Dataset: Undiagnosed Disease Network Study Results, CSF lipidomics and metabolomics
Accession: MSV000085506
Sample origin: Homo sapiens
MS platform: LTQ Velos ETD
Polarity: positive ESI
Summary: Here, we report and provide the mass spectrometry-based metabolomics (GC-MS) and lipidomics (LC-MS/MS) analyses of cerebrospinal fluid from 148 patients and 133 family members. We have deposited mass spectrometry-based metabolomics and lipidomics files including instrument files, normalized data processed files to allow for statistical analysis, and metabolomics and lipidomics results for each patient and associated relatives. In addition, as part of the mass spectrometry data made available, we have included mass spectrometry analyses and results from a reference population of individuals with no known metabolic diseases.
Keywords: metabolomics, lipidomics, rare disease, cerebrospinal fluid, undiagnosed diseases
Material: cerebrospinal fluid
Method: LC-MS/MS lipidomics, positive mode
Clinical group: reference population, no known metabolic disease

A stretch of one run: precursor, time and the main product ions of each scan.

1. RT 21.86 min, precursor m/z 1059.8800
97.877 : 5%
127.069 : 5%
153.101 : 5%
166.978 : 5%
231.098 : 5%
259.852 : 5%
302.296 : 5%
402.214 : 11%
403.692 : 6%
425.424 : 5%
430.081 : 6%
443.250 : 7%
444.430 : 5%
469.543 : 5%
524.154 : 6%
557.866 : 6%
701.682 : 100%

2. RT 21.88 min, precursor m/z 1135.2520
354.372 : 8%
357.296 : 13%
389.941 : 14%
468.509 : 10%
661.256 : 8%
785.722 : 11%
994.822 : 25%
1010.326 : 10%
1020.515 : 13%
1031.106 : 12%
1051.627 : 13%
1076.779 : 20%
1078.679 : 26%
1086.655 : 19%
1098.974 : 57%
1099.833 : 71%
1100.935 : 100%
1110.613 : 9%

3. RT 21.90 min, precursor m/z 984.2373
149.045 : 17%
223.064 : 17%
225.044 : 12%
266.999 : 29%
281.051 : 55%
282.052 : 14%
283.049 : 15%
285.009 : 30%
286.011 : 12%
299.061 : 22%
341.017 : 51%
342.017 : 22%
343.016 : 25%
355.070 : 100%
356.070 : 37%
357.068 : 47%
359.029 : 22%
360.028 : 12%

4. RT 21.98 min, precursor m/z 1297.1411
1175.091 : 17%
1248.379 : 4%
1249.028 : 26%
1262.989 : 100%
1264.018 : 4%
1265.116 : 14%
1281.081 : 4%

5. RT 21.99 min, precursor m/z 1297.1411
1160.035 : 3%
1173.362 : 3%
1174.049 : 17%
1247.972 : 27%
1261.985 : 100%
1263.369 : 5%
1264.068 : 10%
1279.973 : 3%

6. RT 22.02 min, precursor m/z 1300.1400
1177.038 : 16%
1251.078 : 23%
1265.018 : 100%
1266.366 : 3%
1267.197 : 12%

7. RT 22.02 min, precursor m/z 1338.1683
606.225 : 31%
713.748 : 23%
811.007 : 37%
869.159 : 22%
968.112 : 22%
995.575 : 33%
1061.992 : 21%
1175.007 : 17%
1218.345 : 22%
1220.685 : 33%
1223.848 : 24%
1249.548 : 77%
1250.999 : 100%
1277.230 : 77%
1279.951 : 37%
1280.882 : 43%
1307.287 : 46%
1321.798 : 58%

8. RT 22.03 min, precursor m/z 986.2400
357.057 : 5%
446.120 : 3%
447.181 : 4%
759.029 : 6%
810.611 : 5%
846.177 : 5%
847.042 : 28%
860.179 : 8%
861.100 : 24%
861.980 : 4%
863.072 : 20%
868.498 : 9%
877.068 : 10%
878.155 : 21%
879.117 : 100%
928.183 : 5%
951.060 : 4%
969.096 : 3%

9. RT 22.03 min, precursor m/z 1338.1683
324.348 : 10%
781.562 : 18%
819.452 : 12%
833.615 : 22%
868.699 : 10%
962.557 : 13%
990.798 : 14%
1097.479 : 8%
1158.637 : 10%
1159.937 : 9%
1161.528 : 18%
1175.883 : 29%
1176.591 : 18%
1221.911 : 21%
1249.945 : 100%
1252.252 : 9%
1319.739 : 10%
1321.640 : 15%

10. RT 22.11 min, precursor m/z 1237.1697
1012.870 : 5%
1027.031 : 8%
1100.232 : 5%
1101.063 : 44%
1114.180 : 6%
1115.095 : 29%
1131.032 : 5%
1188.414 : 20%
1189.107 : 94%
1203.066 : 100%
1204.957 : 28%
1220.282 : 5%
1221.127 : 16%

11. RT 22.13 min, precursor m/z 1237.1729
1011.911 : 3%
1025.325 : 4%
1026.089 : 5%
1099.101 : 7%
1099.965 : 39%
1113.014 : 3%
1114.133 : 24%
1187.912 : 100%
1201.332 : 10%
1202.037 : 61%
1203.082 : 5%
1204.008 : 22%
1219.962 : 15%

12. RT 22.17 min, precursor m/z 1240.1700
1029.009 : 6%
1101.049 : 5%
1102.026 : 10%
1102.955 : 37%
1117.095 : 19%
1132.898 : 4%
1190.896 : 100%
1203.517 : 3%
1204.962 : 73%
1206.346 : 8%
1207.009 : 14%
1223.050 : 17%

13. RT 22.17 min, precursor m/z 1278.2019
690.909 : 32%
807.919 : 40%
808.673 : 47%
833.744 : 70%
900.611 : 32%
989.682 : 32%
997.908 : 32%
1028.813 : 34%
1057.814 : 40%
1163.843 : 30%
1171.913 : 31%
1190.003 : 100%
1191.109 : 27%
1193.964 : 27%
1220.792 : 66%
1229.783 : 90%
1242.651 : 39%
1261.363 : 47%

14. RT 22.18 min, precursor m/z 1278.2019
558.469 : 15%
833.940 : 20%
978.128 : 80%
991.747 : 11%
1062.048 : 27%
1100.361 : 10%
1152.852 : 43%
1159.150 : 100%
1174.990 : 68%
1190.098 : 84%
1193.579 : 11%
1201.141 : 27%
1230.501 : 39%
1242.687 : 22%
1260.154 : 63%
1261.449 : 25%

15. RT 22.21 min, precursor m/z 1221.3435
267.094 : 7%
281.061 : 9%
283.150 : 4%
341.086 : 6%
355.066 : 26%
356.064 : 9%
357.147 : 15%
372.114 : 5%
429.130 : 25%
430.160 : 15%
431.143 : 20%
503.275 : 14%
504.098 : 15%
505.113 : 17%
1170.810 : 10%
1185.285 : 11%
1186.385 : 41%
1187.266 : 100%

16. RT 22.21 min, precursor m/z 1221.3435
281.042 : 8%
325.910 : 5%
341.225 : 5%
342.038 : 6%
355.097 : 34%
356.081 : 15%
371.158 : 8%
429.041 : 33%
430.082 : 23%
445.062 : 6%
503.082 : 20%
504.114 : 15%
519.064 : 5%
816.099 : 4%
1169.729 : 9%
1184.377 : 11%
1185.505 : 45%
1186.232 : 100%

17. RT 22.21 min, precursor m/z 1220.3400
266.979 : 4%
281.004 : 13%
324.990 : 4%
341.006 : 12%
355.043 : 25%
371.122 : 6%
429.175 : 42%
445.126 : 11%
503.127 : 24%
519.331 : 4%
1182.838 : 4%
1183.895 : 12%
1185.178 : 100%

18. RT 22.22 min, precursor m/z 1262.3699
595.019 : 5%
609.304 : 3%
743.996 : 10%
951.963 : 5%
967.115 : 4%
997.959 : 6%
1013.074 : 6%
1027.221 : 3%
1064.871 : 3%
1087.086 : 8%
1100.931 : 35%
1103.388 : 5%
1173.113 : 7%
1174.271 : 11%
1175.030 : 100%
1177.731 : 7%

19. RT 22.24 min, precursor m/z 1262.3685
402.003 : 5%
743.917 : 11%
878.139 : 11%
951.942 : 16%
965.941 : 4%
1064.719 : 21%
1086.088 : 17%
1100.165 : 12%
1143.363 : 9%
1173.975 : 100%
1232.860 : 17%
1245.185 : 7%

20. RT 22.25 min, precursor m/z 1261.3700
266.857 : 3%
669.256 : 4%
710.545 : 5%
723.037 : 7%
808.735 : 6%
951.012 : 17%
1025.134 : 8%
1039.104 : 7%
1085.096 : 18%
1099.103 : 16%
1100.093 : 3%
1173.079 : 100%
1183.106 : 6%
1211.273 : 4%
1224.931 : 5%

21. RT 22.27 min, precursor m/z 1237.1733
1013.035 : 4%
1026.455 : 4%
1027.130 : 6%
1099.160 : 3%
1100.019 : 9%
1101.008 : 44%
1114.571 : 14%
1115.175 : 39%
1130.127 : 22%
1131.026 : 75%
1188.098 : 16%
1188.988 : 100%
1202.518 : 12%
1203.174 : 39%
1205.118 : 20%
1220.610 : 20%
1221.282 : 27%
1222.341 : 4%

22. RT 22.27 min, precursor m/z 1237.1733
1012.022 : 4%
1026.053 : 10%
1099.053 : 5%
1100.048 : 31%
1112.840 : 4%
1114.010 : 37%
1129.023 : 8%
1129.966 : 53%
1187.938 : 100%
1201.936 : 51%
1204.045 : 16%
1219.332 : 7%
1220.082 : 39%

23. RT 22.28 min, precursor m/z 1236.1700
1024.994 : 9%
1098.936 : 41%
1112.929 : 42%
1128.894 : 71%
1186.922 : 100%
1200.415 : 10%
1201.044 : 31%
1203.009 : 18%
1218.929 : 39%

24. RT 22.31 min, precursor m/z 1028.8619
369.184 : 6%
482.508 : 6%
558.211 : 8%
614.274 : 36%
615.280 : 4%
669.658 : 14%
670.338 : 40%
670.662 : 100%
671.341 : 5%
671.666 : 5%
852.867 : 3%
914.754 : 8%
970.814 : 13%

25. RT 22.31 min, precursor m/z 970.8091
182.032 : 3%
314.126 : 8%
369.183 : 9%
370.189 : 10%
482.507 : 12%
558.213 : 17%
614.275 : 45%
615.281 : 5%
669.657 : 9%
670.340 : 28%
670.663 : 100%
671.340 : 4%
671.670 : 4%

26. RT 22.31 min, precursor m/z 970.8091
614.303 : 8%
669.984 : 41%
670.655 : 100%
913.772 : 5%
914.724 : 23%

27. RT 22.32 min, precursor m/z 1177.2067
879.040 : 8%
906.262 : 4%
951.891 : 7%
953.127 : 8%
966.453 : 5%
967.183 : 22%
1040.480 : 14%
1041.185 : 50%
1054.016 : 8%
1055.072 : 34%
1071.007 : 14%
1128.119 : 19%
1129.083 : 100%
1143.091 : 19%
1144.887 : 64%
1159.938 : 10%
1161.172 : 71%
1161.893 : 4%

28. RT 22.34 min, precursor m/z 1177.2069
831.193 : 4%
906.227 : 5%
952.057 : 15%
966.036 : 21%
1039.573 : 26%
1040.204 : 52%
1053.390 : 9%
1054.227 : 24%
1069.590 : 6%
1070.248 : 14%
1127.397 : 19%
1128.255 : 100%
1132.822 : 4%
1142.324 : 9%
1143.600 : 14%
1144.212 : 44%
1159.375 : 14%
1160.117 : 58%

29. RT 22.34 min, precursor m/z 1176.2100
817.064 : 3%
876.936 : 5%
951.046 : 9%
964.976 : 15%
1039.059 : 54%
1053.071 : 41%
1068.980 : 11%
1088.062 : 3%
1126.949 : 100%
1127.620 : 4%
1141.091 : 11%
1143.140 : 37%
1159.053 : 46%
1160.031 : 4%

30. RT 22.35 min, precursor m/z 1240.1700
1015.046 : 4%
1029.143 : 4%
1101.294 : 3%
1102.180 : 6%
1103.085 : 34%
1115.346 : 5%
1116.155 : 5%
1117.127 : 28%
1130.974 : 5%
1132.266 : 14%
1133.092 : 42%
1190.955 : 100%
1191.643 : 3%
1204.556 : 16%
1205.271 : 32%
1206.969 : 19%
1222.386 : 14%
1223.273 : 33%
